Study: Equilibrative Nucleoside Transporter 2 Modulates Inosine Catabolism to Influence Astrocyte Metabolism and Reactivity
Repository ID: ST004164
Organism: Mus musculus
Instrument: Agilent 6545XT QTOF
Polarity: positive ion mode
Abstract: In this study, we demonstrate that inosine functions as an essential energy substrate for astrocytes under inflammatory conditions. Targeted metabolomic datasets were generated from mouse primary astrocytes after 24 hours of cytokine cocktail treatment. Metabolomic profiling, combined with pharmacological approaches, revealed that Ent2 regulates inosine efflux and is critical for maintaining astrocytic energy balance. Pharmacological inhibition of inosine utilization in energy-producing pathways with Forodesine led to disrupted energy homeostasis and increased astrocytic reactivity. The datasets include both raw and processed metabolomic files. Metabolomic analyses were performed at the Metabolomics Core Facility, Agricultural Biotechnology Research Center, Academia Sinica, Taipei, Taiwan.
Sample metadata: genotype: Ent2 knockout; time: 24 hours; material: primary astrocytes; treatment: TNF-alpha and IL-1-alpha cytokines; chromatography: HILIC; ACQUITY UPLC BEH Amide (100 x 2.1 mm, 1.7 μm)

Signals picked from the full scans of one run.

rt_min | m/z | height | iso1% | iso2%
12.11 | 122.096 | 4.1e2 | - | -
12.11 | 200.094 | 3.5e2 | - | -
12.12 | 109.064 | 4.7e2 | - | -
12.13 | 112.095 | 3.1e2 | - | -
12.14 | 139.050 | 5.7e2 | - | -
12.14 | 82.065 | 4.3e2 | - | -
12.14 | 203.222 | 2.9e2 | - | -
12.15 | 157.169 | 3.3e2 | - | -
12.21 | 125.071 | 4.4e2 | - | -
12.21 | 107.086 | 3.2e2 | - | -
12.26 | 115.076 | 6.6e2 | - | -
12.26 | 125.095 | 3.3e2 | - | -
12.28 | 157.086 | 2.9e2 | - | -
12.31 | 125.071 | 4.1e2 | - | -
12.32 | 147.168 | 3.0e2 | - | -
12.33 | 124.085 | 3.2e2 | - | -
12.34 | 137.097 | 4.5e2 | - | -
12.34 | 123.116 | 4.0e2 | - | -
12.34 | 449.358 | 3.4e2 | - | -
12.34 | 152.070 | 3.1e2 | - | -
12.34 | 463.317 | 3.0e2 | - | -
12.35 | 320.872 | 3.5e2 | - | -
12.35 | 345.130 | 3.1e2 | - | -
12.35 | 211.132 | 2.9e2 | - | -
12.36 | 96.080 | 3.3e2 | - | -
12.37 | 109.064 | 6.4e2 | - | -
12.37 | 203.222 | 3.4e2 | - | -
12.37 | 123.054 | 3.2e2 | - | -
12.38 | 109.101 | 6.1e2 | - | -
12.38 | 111.044 | 2.7e2 | - | -
12.39 | 82.065 | 3.8e2 | - | -
12.39 | 288.289 | 2.6e2 | - | -
12.40 | 391.283 | 4.5e2 | - | -
12.40 | 449.358 | 3.6e2 | - | -
12.40 | 211.133 | 3.4e2 | - | -
12.41 | 619.179 | 2.7e2 | - | -
12.42 | 413.264 | 4.1e2 | - | -
12.42 | 155.107 | 3.1e2 | - | -
12.43 | 195.138 | 4.1e2 | - | -
12.44 | 142.122 | 4.0e2 | - | -
12.44 | 79.054 | 3.6e2 | - | -
12.46 | 123.081 | 1.4e3 | - | -
12.46 | 105.953 | 4.0e2 | - | -
12.46 | 85.065 | 3.6e2 | - | -
12.46 | 320.872 | 3.2e2 | - | -
12.48 | 156.138 | 7.9e2 | - | -
12.48 | 99.044 | 6.9e2 | - | -
12.48 | 124.077 | 4.9e2 | - | -
12.48 | 157.169 | 3.3e2 | - | -
12.48 | 159.168 | 2.9e2 | - | -
12.50 | 95.086 | 8.9e2 | - | -
12.50 | 122.096 | 4.0e2 | - | -
12.50 | 139.094 | 2.9e2 | - | -
12.51 | 55.054 | 3.5e2 | - | -
12.51 | 181.123 | 3.6e2 | - | -
12.52 | 183.101 | 5.1e2 | - | -
12.52 | 85.085 | 3.4e2 | - | -
12.53 | 425.361 | 3.6e2 | - | -
12.53 | 619.179 | 2.5e2 | - | -
12.55 | 223.976 | 1.4e3 | - | -
12.55 | 96.080 | 2.6e2 | - | -
12.56 | 202.105 | 5.1e2 | - | -
12.56 | 169.133 | 2.8e2 | - | -
12.57 | 437.301 | 2.6e2 | - | -
12.58 | 157.086 | 3.0e2 | - | -
12.60 | 97.065 | 1.4e3 | - | -
12.60 | 132.076 | 4.8e2 | - | -
12.60 | 165.089 | 2.4e2 | - | -
12.62 | 101.060 | 6.3e2 | - | -
12.62 | 83.050 | 3.7e2 | - | -
12.62 | 250.891 | 2.6e2 | - | -
12.63 | 141.090 | 4.9e2 | - | -
12.63 | 107.086 | 4.8e2 | - | -
12.64 | 153.091 | 5.1e2 | - | -
12.65 | 169.085 | 6.2e2 | - | -
12.65 | 119.086 | 4.4e2 | - | -
12.66 | 155.107 | 3.5e2 | - | -
12.66 | 345.129 | 3.4e2 | - | -
12.66 | 179.105 | 2.7e2 | - | -
12.67 | 108.044 | 4.1e2 | - | -
12.67 | 265.002 | 3.6e2 | - | -
12.69 | 167.107 | 9.4e2 | - | -
12.69 | 181.123 | 3.3e2 | - | -
12.70 | 157.086 | 3.2e2 | - | -
12.70 | 437.301 | 2.4e2 | - | -
12.70 | 123.116 | 4.1e2 | - | -
12.71 | 111.044 | 3.5e2 | - | -
12.71 | 128.070 | 3.0e2 | - | -
12.72 | 251.981 | 5.7e2 | - | -
12.72 | 169.133 | 3.5e2 | - | -
12.73 | 222.113 | 2.8e2 | - | -
12.75 | 241.002 | 7.3e2 | - | -
12.75 | 176.874 | 2.9e2 | - | -
12.76 | 124.076 | 4.7e2 | - | -
12.77 | 139.094 | 3.3e2 | - | -
12.78 | 112.076 | 3.5e2 | - | -
12.79 | 109.064 | 5.3e2 | - | -
12.79 | 96.080 | 2.8e2 | - | -
12.80 | 196.169 | 1.2e3 | - | -
12.83 | 165.091 | 3.0e2 | - | -
12.84 | 110.096 | 3.4e2 | - | -
12.85 | 139.075 | 5.6e2 | - | -
12.85 | 136.062 | 5.0e2 | - | -
12.85 | 79.054 | 4.3e2 | - | -
12.86 | 125.071 | 5.5e2 | - | -
12.86 | 155.107 | 3.7e2 | - | -
12.87 | 155.069 | 4.5e2 | - | -
12.87 | 83.050 | 4.0e2 | - | -
12.88 | 108.044 | 3.4e2 | - | -
12.88 | 449.358 | 3.0e2 | - | -
12.89 | 127.074 | 5.3e2 | - | -
12.90 | 157.169 | 4.8e2 | - | -
12.90 | 74.096 | 3.0e2 | - | -
12.90 | 85.065 | 2.8e2 | - | -
12.91 | 113.060 | 7.3e2 | - | -
12.91 | 288.288 | 3.3e2 | - | -
12.91 | 345.129 | 3.1e2 | - | -
12.92 | 425.361 | 3.6e2 | - | -
12.92 | 176.875 | 2.6e2 | - | -
12.92 | 266.864 | 2.5e2 | - | -
12.95 | 153.138 | 3.7e2 | - | -
12.96 | 329.156 | 3.5e2 | - | -
12.96 | 85.065 | 3.2e2 | - | -
12.96 | 157.086 | 3.2e2 | - | -
12.97 | 123.116 | 3.7e2 | - | -
12.97 | 463.316 | 2.5e2 | - | -
12.98 | 437.301 | 3.0e2 | - | -
13.02 | 83.050 | 4.2e2 | - | -
13.02 | 239.211 | 3.5e2 | - | -
13.02 | 413.264 | 2.9e2 | - | -
13.03 | 181.123 | 3.7e2 | - | -
13.04 | 142.122 | 4.3e2 | - | -
13.04 | 100.082 | 3.5e2 | - | -
13.04 | 222.112 | 3.3e2 | - | -
13.05 | 81.070 | 7.8e2 | - | -
13.05 | 139.094 | 3.3e2 | - | -
13.08 | 169.132 | 3.4e2 | - | -
13.09 | 121.101 | 6.1e2 | - | -
13.09 | 137.096 | 4.3e2 | - | -
13.10 | 117.110 | 6.1e2 | - | -
13.10 | 85.065 | 4.4e2 | - | -
13.10 | 107.086 | 3.6e2 | - | -
13.10 | 449.357 | 2.8e2 | - | -
13.14 | 211.133 | 2.6e2 | - | -
13.15 | 288.288 | 4.2e2 | - | -
13.15 | 155.107 | 3.3e2 | - | -
13.16 | 153.138 | 3.6e2 | - | -
13.16 | 118.122 | 2.7e2 | - | -
13.17 | 108.044 | 3.1e2 | - | -
13.18 | 122.096 | 4.0e2 | - | -
13.18 | 250.986 | 3.5e2 | - | -
13.18 | 110.096 | 3.5e2 | - | -
13.20 | 137.097 | 3.6e2 | - | -
13.20 | 169.132 | 2.5e2 | - | -
13.21 | 253.227 | 5.0e2 | - | -
13.21 | 345.128 | 3.3e2 | - | -
13.22 | 239.127 | 3.0e2 | - | -
13.23 | 265.002 | 3.5e2 | - | -
13.23 | 112.076 | 2.9e2 | - | -
13.24 | 138.066 | 1.3e3 | - | -
13.24 | 128.070 | 3.5e2 | - | -
13.25 | 82.065 | 3.3e2 | - | -
13.25 | 77.038 | 5.6e2 | - | -
13.25 | 96.080 | 3.1e2 | - | -
13.26 | 119.086 | 3.5e2 | - | -
13.27 | 202.105 | 2.8e2 | - | -
13.27 | 100.082 | 2.7e2 | - | -
13.29 | 447.344 | 3.5e2 | - | -
13.29 | 143.117 | 3.5e2 | - | -
13.30 | 110.096 | 3.5e2 | - | -
13.30 | 425.361 | 3.3e2 | - | -
13.30 | 123.055 | 3.0e2 | - | -
13.30 | 345.129 | 2.5e2 | - | -
13.30 | 269.137 | 2.4e2 | - | -
13.31 | 222.112 | 4.0e2 | - | -
13.31 | 85.065 | 2.7e2 | - | -
13.34 | 123.116 | 3.4e2 | - | -
13.34 | 181.123 | 3.2e2 | - | -
13.36 | 463.315 | 3.4e2 | - | -
13.36 | 111.044 | 3.1e2 | - | -
13.37 | 55.054 | 3.2e2 | - | -
13.40 | 112.075 | 3.1e2 | - | -
13.41 | 162.899 | 2.6e2 | - | -
13.43 | 393.285 | 4.3e2 | - | -
13.43 | 153.138 | 3.5e2 | - | -
13.46 | 214.179 | 3.6e2 | - | -
13.46 | 118.122 | 3.3e2 | - | -
13.46 | 202.106 | 2.6e2 | - | -
13.47 | 103.086 | 8.4e2 | - | -
13.48 | 157.086 | 3.2e2 | - | -
13.48 | 463.316 | 2.7e2 | - | -
13.50 | 139.094 | 3.5e2 | - | -
13.50 | 113.115 | 2.7e2 | - | -
13.51 | 345.129 | 2.9e2 | - | -
13.53 | 152.070 | 4.1e2 | - | -
13.53 | 82.065 | 3.3e2 | - | -
13.54 | 82.998 | 3.2e2 | - | -
13.55 | 109.064 | 4.7e2 | - | -
13.57 | 79.054 | 3.4e2 | - | -
13.58 | 137.097 | 4.0e2 | - | -
